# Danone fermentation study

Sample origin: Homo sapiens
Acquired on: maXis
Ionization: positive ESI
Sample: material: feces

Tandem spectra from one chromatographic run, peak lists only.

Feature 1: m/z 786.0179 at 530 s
strong (>30%): 786.014
medium (5-30%): 783.538 783.594 762.507 783.033 784.053 763.010 337.107 783.184 226.953 87.045 782.520 763.844
weak (<5%): 764.523 203.131 733.490 200.129 756.988 371.232 763.499 734.013 365.137

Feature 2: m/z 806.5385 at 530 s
strong (>30%): 738.549
medium (5-30%): 739.551 226.951 738.475 447.297 371.243 365.134 803.588 740.553 186.119 175.133 163.117 804.542 158.959 302.711 487.325 378.837 211.095 223.101 719.483 802.017 177.129

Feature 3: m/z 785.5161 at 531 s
strong (>30%): 785.515
medium (5-30%): 783.543 783.032 762.510
weak (<5%): 87.044 763.508 783.179 226.954 763.009 365.139 763.866 764.176 782.581 241.103 337.108 485.305 782.851 316.204 756.509 655.483 561.352 777.496

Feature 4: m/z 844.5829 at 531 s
strong (>30%): 844.584
medium (5-30%): 841.592 841.240 842.600 841.915 842.247 822.909
weak (<5%): 822.239 842.123 840.655 822.559 840.887 226.949 329.189 808.006 816.059 790.156 842.191 155.140 175.128 841.327 795.553

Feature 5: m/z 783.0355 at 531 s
strong (>30%): 783.033 762.507 779.528 87.044 779.589 763.007 733.484 780.551 781.064
medium (5-30%): 764.868 763.509 711.496 453.241 704.467 203.128 740.512 763.841 764.195 88.050 216.916 487.369 734.495

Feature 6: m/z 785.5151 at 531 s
strong (>30%): 785.516
medium (5-30%): 783.540 783.040
weak (<5%): 762.513 763.516 87.044 763.026 781.565 733.500 316.200 258.167 763.860 763.839 229.144 733.971 287.188 764.512 782.540 764.018 760.778 764.852 327.205

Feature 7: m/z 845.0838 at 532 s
strong (>30%): 845.085
medium (5-30%): 841.917 843.582 842.116 842.597 841.583 842.244
weak (<5%): 842.675 822.567 822.925 795.541 821.049 793.534 841.240 215.139 837.458 822.241 87.044 826.015 822.218 807.986 812.975

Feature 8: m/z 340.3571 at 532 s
strong (>30%): 340.356
medium (5-30%): 338.105 88.074
weak (<5%): 97.105 128.112 163.076 331.387 338.686 138.084 140.959 303.305 270.890 322.322 338.311

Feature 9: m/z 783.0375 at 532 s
strong (>30%): 783.039 762.509 87.044 763.023 763.514 779.532
medium (5-30%): 255.156 780.564 764.532 781.533 733.502 733.998 764.026 184.889 779.208 764.211 533.327 99.080 203.129 499.340 617.449 352.796

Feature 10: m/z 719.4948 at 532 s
strong (>30%): 719.492
medium (5-30%): 264.271 717.508 536.507
weak (<5%): 226.955 717.015 157.125 699.551 216.923 716.474 518.500 353.210 520.507 537.506 655.491 322.242 437.368 348.182 200.121 331.268 519.218 703.049

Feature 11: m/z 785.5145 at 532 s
strong (>30%): 785.515
medium (5-30%): 783.035 783.538
weak (<5%): 762.512 763.013 87.045 763.509 764.519 764.176 203.127 781.580 764.853 226.951 145.089 782.615 782.872 763.885 783.947 733.982 229.155 733.491 781.532

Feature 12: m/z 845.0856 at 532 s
strong (>30%): 845.084
medium (5-30%): 843.581 842.109 841.582
weak (<5%): 843.107 842.599 822.901 822.570 840.914 841.913 841.229 795.554 226.952 175.132 807.995 841.683 842.222 506.336 805.532 796.556 437.246 757.516

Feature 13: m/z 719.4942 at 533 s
strong (>30%): 719.496
weak (<5%): 226.952 717.490 216.921 252.882 81.027 716.529 419.253 683.940 200.125 381.280 717.026 252.280 363.218 456.844 698.472 715.529 177.117 291.121 337.112 281.163 420.260

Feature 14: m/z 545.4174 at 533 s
strong (>30%): 545.415 261.146
medium (5-30%): 262.151
weak (<5%): 209.946 542.843 420.170 135.117 543.481 484.358 466.398 261.096 284.031 368.304 405.173 510.128 233.181 273.142 107.936 184.895 226.868 253.874 327.879

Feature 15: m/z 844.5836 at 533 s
strong (>30%): 844.584
medium (5-30%): 842.603 842.108 841.576
weak (<5%): 795.546 841.241 175.131 841.914 842.266 822.915 796.552 226.950 233.172 840.900 158.964 487.325 531.348 438.266 822.550 365.131 291.214 842.918

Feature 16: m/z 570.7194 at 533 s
strong (>30%): 570.720
medium (5-30%): 317.170
weak (<5%): 337.108 389.248 326.201 302.238 568.574 186.122 397.280 81.023 226.948 457.461 560.663 90.977 533.808 157.125 567.998 193.923 273.186 526.764 567.442 562.429

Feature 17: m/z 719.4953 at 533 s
strong (>30%): 719.495
medium (5-30%): 717.505 157.121 717.014
weak (<5%): 716.578 446.804 716.547 716.480 699.557 115.077 268.967 698.484 252.271 243.934 249.958 435.233 577.812 258.168 357.279 256.164 359.291 403.289

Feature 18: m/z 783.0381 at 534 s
strong (>30%): 783.036 762.512 763.014 87.044 780.565
medium (5-30%): 763.520 779.519 763.838 779.565 734.489 733.992 203.126 591.366 213.114 719.529 740.021 200.121 704.467 545.416 258.164 639.420 733.500

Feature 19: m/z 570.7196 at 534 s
strong (>30%): 570.718
medium (5-30%): 568.571 175.136 568.457 226.950 567.456 200.951
weak (<5%): 193.132 567.388 567.354 186.109 337.101 81.031 568.319 313.212 157.102 311.185 356.300 243.145 302.209 173.117 254.909

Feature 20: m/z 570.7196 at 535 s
strong (>30%): 570.717
weak (<5%): 117.091 135.118 568.387 563.387 568.455 81.033 284.280 267.191 337.106 226.946 480.772 545.413 551.705 567.859 161.144 564.014 389.254 568.555 185.885 285.115 415.325

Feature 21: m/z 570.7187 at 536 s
strong (>30%): 570.719
weak (<5%): 311.315 568.563 294.216 567.424 553.666 447.289 495.886 439.815 550.438 565.417 285.839 371.249 567.475 267.175 567.577 156.075 158.100 187.873 279.224 298.251 284.290

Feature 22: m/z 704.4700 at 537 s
strong (>30%): 704.473
medium (5-30%): 226.952 701.996 365.134 701.507 702.497
weak (<5%): 99.076 362.934 681.469 660.435 671.474 337.113 638.494 669.948 365.093 101.068 366.142 554.867 702.627 663.466 247.823 681.981

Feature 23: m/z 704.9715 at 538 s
strong (>30%): 704.974
medium (5-30%): 226.951 702.491 365.137 701.507 701.457 701.992 430.917
weak (<5%): 701.551 702.996 157.121 685.475 293.202 681.458 99.079 669.944 659.436 702.403 297.689 261.144 417.229 211.097

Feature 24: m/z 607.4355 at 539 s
strong (>30%): 607.438
medium (5-30%): 605.416 101.070 604.434 87.042 604.476 128.955 604.406 604.047 252.883 200.959 337.103 338.114 184.883 602.347 604.557 285.214 404.903 605.316 81.032 604.014 401.244

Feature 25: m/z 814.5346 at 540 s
strong (>30%): 814.535
medium (5-30%): 812.051 812.558 791.530 87.043 792.028
weak (<5%): 678.603 792.526 811.618 587.561 768.510 811.553 679.606 763.833 763.527 487.340 287.183 305.810 810.622 762.957 137.116 226.957

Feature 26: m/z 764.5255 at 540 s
strong (>30%): 764.527
medium (5-30%): 745.175 762.520 101.071 226.951
weak (<5%): 87.046 762.179 762.575 762.861 760.513 88.049 461.348 761.549 286.862 447.291 351.209 563.385 216.918 626.406 99.079 761.504 721.014

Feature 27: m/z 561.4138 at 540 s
strong (>30%): 561.414 310.311 282.276
medium (5-30%): 559.380 90.976 559.516 158.968 559.863 226.957 281.296
weak (<5%): 299.300 327.336 305.871 283.276 371.257 257.943 277.146 421.916 517.345 233.164 558.425 530.373

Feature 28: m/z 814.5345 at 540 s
strong (>30%): 814.536
medium (5-30%): 812.561 812.052 791.538
weak (<5%): 87.044 792.032 811.626 792.543 678.613 226.951 793.032 785.502 762.519 811.531 451.273 81.032 679.607 101.092 337.247 421.958 811.970 812.737

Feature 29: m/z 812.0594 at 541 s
strong (>30%): 812.052 791.535 792.036 87.044 792.530
medium (5-30%): 809.614 809.667 808.593 808.053 741.565 763.015 762.524 203.130 678.609 313.199 273.182 226.952 793.041 157.124 764.534 740.559 809.054

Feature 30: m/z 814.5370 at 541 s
strong (>30%): 814.539
medium (5-30%): 812.565 812.061 791.537
weak (<5%): 792.035 87.044 792.535 811.628 678.607 200.124 811.550 763.506 679.609 793.043 399.245 763.844 99.079 763.009 261.175 258.160 764.847 764.011

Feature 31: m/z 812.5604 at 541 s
strong (>30%): 791.531 792.036 812.562 792.535 87.045
medium (5-30%): 740.559 741.568 678.604 809.601 762.531 150.128 203.127 764.193 809.560 763.518 793.040 763.004 365.126 341.199 117.089 548.872 764.511

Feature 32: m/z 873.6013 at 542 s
strong (>30%): 873.601
medium (5-30%): 871.648 740.560 871.112 158.963 869.634 870.611 226.958
weak (<5%): 741.565 872.070 566.878 467.313 845.084 848.429 184.890 589.382 777.539 90.979 843.587 302.910 362.926 844.066

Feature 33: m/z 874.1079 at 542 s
strong (>30%): 874.104
medium (5-30%): 872.583 740.566 871.634 226.953 871.127 216.926
weak (<5%): 741.555 680.462 870.634 845.078 408.945 566.901 158.964 844.603 430.918 554.361 387.225 739.501 871.062 872.145 416.334

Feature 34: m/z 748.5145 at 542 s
strong (>30%): 748.512 745.180
medium (5-30%): 744.846 745.513 678.605 745.851 99.079 746.032
weak (<5%): 745.635 744.519 252.876 746.162 87.044 679.605 133.087 746.577 387.230 678.454 741.556 226.118 226.952 336.922

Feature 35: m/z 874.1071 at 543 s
strong (>30%): 874.105
medium (5-30%): 872.598 871.623 871.126
weak (<5%): 872.140 870.613 226.949 740.563 429.277 371.241 844.578 158.966 498.910 870.684 99.081 844.068 843.578 823.581 583.392 845.587 822.248 869.698

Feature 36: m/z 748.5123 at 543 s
strong (>30%): 748.514 745.178 745.519
medium (5-30%): 744.849 746.036 746.535 678.601 745.820 157.121 679.611 99.080 727.490 745.871 746.186
weak (<5%): 746.497 677.452 487.328 724.812 745.956 746.593 226.950 440.875

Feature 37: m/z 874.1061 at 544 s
strong (>30%): 874.107
medium (5-30%): 871.125 872.600 871.626
weak (<5%): 872.134 870.606 430.916 175.134 331.234 117.090 863.099 226.948 302.208 822.886 447.327 869.614 157.104 737.503 427.282 705.388 402.942 823.223

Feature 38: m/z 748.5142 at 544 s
strong (>30%): 748.513
medium (5-30%): 745.180 745.507 746.552 744.838 744.504 745.847 746.044 678.609
weak (<5%): 679.607 206.143 115.075 108.089 81.071 215.158 584.545 262.258 744.737 337.170 376.257 243.941 337.107

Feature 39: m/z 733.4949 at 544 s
strong (>30%): 733.488
medium (5-30%): 731.516 226.951 430.911 731.561 158.964 706.483 679.437 682.475 710.496 233.170 731.018 253.872
weak (<5%): 235.160 730.539 711.003 689.433 730.489 729.722 729.991 602.671 331.245

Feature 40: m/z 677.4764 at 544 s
strong (>30%): 677.475 365.137 337.102 675.452
medium (5-30%): 675.955 366.140 675.382 608.490 631.434 200.951 336.059 226.959 270.973 456.842 640.903 654.783 184.890 267.112 338.101 337.072 218.093 648.362

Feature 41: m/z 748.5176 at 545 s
strong (>30%): 748.514
medium (5-30%): 745.178 745.518 744.841 746.544
weak (<5%): 745.840 746.023 263.259 200.121 206.138 262.252 678.587 744.616 745.095 157.125 115.070 140.152 746.597 744.562 229.147 702.474 669.453

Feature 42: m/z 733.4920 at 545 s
strong (>30%): 733.489
medium (5-30%): 731.508 430.905 731.015 710.491 731.551 226.948 689.442 729.524 730.527
weak (<5%): 158.965 730.573 101.071 681.464 632.994 166.134 663.478 206.138 346.790 361.305 596.344 184.891

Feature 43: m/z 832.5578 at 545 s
strong (>30%): 764.561 765.572
medium (5-30%): 829.565 830.574 830.049 829.043 748.525 829.628 766.566 828.571 216.924 829.853 226.945 830.523 788.546 200.120
weak (<5%): 158.960 717.753 218.923 362.925 653.588 200.944

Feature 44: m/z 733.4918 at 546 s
strong (>30%): 733.491
medium (5-30%): 226.952 731.008 731.508 731.556
weak (<5%): 730.488 430.910 710.992 411.269 233.079 237.148 731.453 689.448 115.071 141.061 362.925 101.071 105.078 681.460 158.960 476.266 527.354

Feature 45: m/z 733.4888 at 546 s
strong (>30%): 733.491
medium (5-30%): 731.011 731.521 430.912
weak (<5%): 226.951 362.927 711.490 235.160 710.494 337.108 158.965 731.469 689.443 139.073 264.835 730.823 429.331 699.455 175.136 712.466 566.888 690.443

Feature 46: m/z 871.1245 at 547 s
strong (>30%): 871.122 868.582 226.951 679.454
medium (5-30%): 867.605 184.888 563.378 868.654 836.111 117.090 505.330 506.334 738.510 869.167 158.963 554.878 785.528 313.188 157.102 583.429 869.559 447.293

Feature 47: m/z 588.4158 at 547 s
strong (>30%): 226.950 216.925 585.417 586.450 273.184 184.888 352.810 555.742 248.172 302.214 117.093 574.158 255.159 90.978 400.280 186.125 362.934 560.314 389.258 101.069 490.742

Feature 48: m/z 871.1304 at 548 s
strong (>30%): 871.123 226.948 117.089
medium (5-30%): 679.471 868.643 785.517 175.135 563.385 869.564 867.569 255.155 621.412 867.623 362.932 583.409 370.798 445.273 418.297 777.545 157.103 186.122 735.493

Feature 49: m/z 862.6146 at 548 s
strong (>30%): 858.587 859.576 859.083 860.588 117.090
medium (5-30%): 186.122 215.148 175.133 841.566 860.075 331.224 233.172 859.656 226.950 273.174 389.247 679.438 841.923 835.579 841.239 858.675 252.874

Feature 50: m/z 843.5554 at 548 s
strong (>30%): 843.557
medium (5-30%): 841.582 841.915 841.078 840.891
weak (<5%): 820.559 821.058 841.249 821.547 87.044 822.567 840.272 822.900 226.947 840.589 200.122 841.839 365.112 175.131 762.984 840.635 840.472

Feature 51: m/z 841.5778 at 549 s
strong (>30%): 841.583 820.554 643.434 821.058
medium (5-30%): 821.562 87.044 839.638 365.134 822.557 226.953 791.516 837.617 837.558 798.046 838.647 768.525 837.248 839.547 814.528 487.294 792.026 838.074

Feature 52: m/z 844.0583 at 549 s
strong (>30%): 844.059
medium (5-30%): 841.586 841.913 842.247 821.055 820.553 87.044 840.903
weak (<5%): 841.073 842.077 821.565 643.437 791.541 841.681 644.441 841.240 822.243 226.947 203.128 779.409 792.023 814.530

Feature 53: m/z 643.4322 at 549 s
strong (>30%): 643.432 233.074
medium (5-30%): 640.416 640.918 641.482 641.514 641.440
weak (<5%): 641.409 641.922 226.953 164.923 641.364 583.452 611.915 268.984 239.173 640.498 590.400 90.976 117.091 436.805 605.461

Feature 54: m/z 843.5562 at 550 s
strong (>30%): 843.557
medium (5-30%): 841.580 841.912 841.077 820.556 821.054
weak (<5%): 841.248 87.044 841.670 822.058 822.570 840.922 839.562 798.057 643.430 821.554 840.597 226.952 791.530 822.238 841.390 840.285

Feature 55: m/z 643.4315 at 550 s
strong (>30%): 643.431 640.912 233.074 640.407
medium (5-30%): 641.429 641.493 145.062 237.223 164.921 89.057 399.294 337.108 617.400 640.851 359.220 294.237 558.275 587.336 508.388 641.087 412.322 640.104

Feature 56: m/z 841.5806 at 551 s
strong (>30%): 841.585 820.557 821.059
medium (5-30%): 821.560 87.045 791.531 839.933 822.057 839.581 792.037 200.123 533.328 797.541 792.534 838.069 643.436 793.043 768.533 839.095 145.085 226.950 837.592

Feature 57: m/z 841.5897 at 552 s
strong (>30%): 841.579 820.557
medium (5-30%): 821.055 821.559 87.044 792.531 226.953 837.548 792.038 814.546 822.070 839.638 313.201 797.555 203.132 227.200 547.339 763.506 837.613 839.582 791.527 287.185

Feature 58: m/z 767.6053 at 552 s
strong (>30%): 764.528 764.193 764.865 765.197
medium (5-30%): 767.600 765.532
weak (<5%): 763.513 765.860 763.846

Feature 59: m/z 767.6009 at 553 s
strong (>30%): 764.529 764.192 764.863 765.197
medium (5-30%): 765.534 767.602 763.848
weak (<5%): 765.864

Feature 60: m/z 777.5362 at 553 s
strong (>30%): 777.532
medium (5-30%): 101.069 643.530 775.058 775.557 644.538 774.532 284.813 775.492
weak (<5%): 90.976 252.872 149.022 773.849 774.193 709.474 737.041 756.909 774.865 117.098 235.141 495.317 200.956
